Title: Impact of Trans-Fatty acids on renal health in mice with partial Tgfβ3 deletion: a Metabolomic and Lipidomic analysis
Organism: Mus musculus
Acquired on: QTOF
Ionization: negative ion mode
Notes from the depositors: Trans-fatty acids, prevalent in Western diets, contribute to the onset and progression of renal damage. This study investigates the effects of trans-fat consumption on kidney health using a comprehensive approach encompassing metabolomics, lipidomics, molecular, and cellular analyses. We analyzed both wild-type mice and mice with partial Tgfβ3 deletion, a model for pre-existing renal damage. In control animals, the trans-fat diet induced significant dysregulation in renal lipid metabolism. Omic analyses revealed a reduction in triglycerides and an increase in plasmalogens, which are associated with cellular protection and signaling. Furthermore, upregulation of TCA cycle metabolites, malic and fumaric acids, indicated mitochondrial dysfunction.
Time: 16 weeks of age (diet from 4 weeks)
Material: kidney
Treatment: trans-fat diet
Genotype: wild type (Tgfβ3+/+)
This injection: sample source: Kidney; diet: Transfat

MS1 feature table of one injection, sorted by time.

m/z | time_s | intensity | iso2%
371.956 | 2058 | 1.1e3 | -
102.933 | 2059 | 1.1e3 | -
267.048 | 2059 | 8.5e2 | -
330.954 | 2060 | 2.0e3 | -
465.920 | 2062 | 1.3e3 | -
240.061 | 2063 | 8.8e2 | -
395.983 | 2063 | 8.3e2 | -
257.008 | 2064 | 1.7e3 | -
391.903 | 2064 | 8.7e2 | -
184.003 | 2065 | 1.7e3 | -
177.975 | 2066 | 1.1e3 | -
323.912 | 2066 | 9.1e2 | -
158.945 | 2066 | 8.9e2 | -
154.991 | 2067 | 2.5e3 | -
235.925 | 2068 | 2.1e3 | -
241.070 | 2068 | 1.2e3 | -
297.901 | 2068 | 1.2e3 | -
357.984 | 2068 | 1.1e3 | -
386.983 | 2069 | 1.4e3 | -
594.963 | 2070 | 3.0e3 | -
182.916 | 2070 | 8.9e2 | -
221.970 | 2071 | 1.4e3 | -
180.900 | 2072 | 1.8e3 | -
100.953 | 2072 | 1.1e3 | -
340.985 | 2073 | 1.4e3 | -
242.946 | 2074 | 1.2e3 | -
213.018 | 2074 | 8.7e2 | -
400.973 | 2075 | 8.8e2 | -
239.905 | 2076 | 1.6e3 | -
327.966 | 2076 | 9.8e2 | -
146.955 | 2077 | 2.3e3 | -
371.955 | 2077 | 1.1e3 | -
207.991 | 2079 | 9.2e2 | -
426.892 | 2080 | 1.3e3 | -
432.001 | 2082 | 1.0e3 | -
132.905 | 2082 | 8.8e2 | -
297.905 | 2083 | 9.3e2 | -
600.969 | 2084 | 8.3e2 | -
100.953 | 2085 | 1.0e3 | -
542.967 | 2085 | 8.3e2 | -
164.998 | 2088 | 8.3e2 | -
182.916 | 2089 | 8.5e2 | -
345.958 | 2091 | 1.0e3 | -
100.953 | 2094 | 9.1e2 | -
327.971 | 2094 | 9.0e2 | -
154.991 | 2095 | 2.5e3 | -
221.971 | 2095 | 1.3e3 | -
384.952 | 2097 | 8.5e2 | -
208.915 | 2099 | 8.5e2 | -
307.968 | 2102 | 9.9e2 | -
431.045 | 2102 | 9.4e2 | -
145.946 | 2106 | 1.5e3 | -
253.921 | 2108 | 1.4e3 | -
182.915 | 2111 | 8.5e2 | -
268.982 | 2111 | 8.5e2 | -
300.937 | 2111 | 8.4e2 | -
311.963 | 2112 | 1.2e3 | -
420.846 | 2113 | 1.6e3 | -
297.902 | 2113 | 1.1e3 | -
405.047 | 2113 | 9.1e2 | -
297.906 | 2114 | 9.0e2 | -
99.945 | 2115 | 9.3e2 | -
146.955 | 2117 | 2.0e3 | -
145.947 | 2117 | 1.4e3 | -
310.986 | 2119 | 1.1e3 | -
939.935 | 2120 | 8.8e2 | -
311.965 | 2121 | 1.2e3 | -
100.953 | 2122 | 1.1e3 | -
160.894 | 2122 | 9.0e2 | -
176.950 | 2124 | 1.1e3 | -
365.912 | 2126 | 8.6e2 | -
235.925 | 2127 | 2.3e3 | -
146.955 | 2127 | 2.0e3 | -
242.945 | 2127 | 1.2e3 | -
327.968 | 2128 | 9.4e2 | -
120.939 | 2128 | 8.6e2 | -
369.012 | 2131 | 9.3e2 | -
432.002 | 2133 | 9.1e2 | -
100.953 | 2133 | 8.4e2 | -
292.987 | 2134 | 1.1e3 | -
327.184 | 2136 | 8.5e2 | -
504.025 | 2138 | 8.7e2 | -
297.902 | 2142 | 1.1e3 | -
292.984 | 2144 | 1.3e3 | -
377.049 | 2144 | 9.2e2 | -
154.990 | 2145 | 2.0e3 | -
235.925 | 2145 | 1.9e3 | -
146.955 | 2148 | 1.9e3 | -
323.128 | 2150 | 9.7e2 | -
242.981 | 2150 | 9.4e2 | -
102.933 | 2151 | 1.1e3 | -
145.946 | 2157 | 1.4e3 | -
228.992 | 2159 | 1.0e3 | -
176.949 | 2160 | 9.8e2 | -
248.965 | 2163 | 8.9e2 | -
154.990 | 2164 | 1.9e3 | -
226.967 | 2169 | 8.6e2 | -
311.960 | 2172 | 1.1e3 | -
253.936 | 2174 | 9.1e2 | -
218.885 | 2176 | 1.2e3 | -
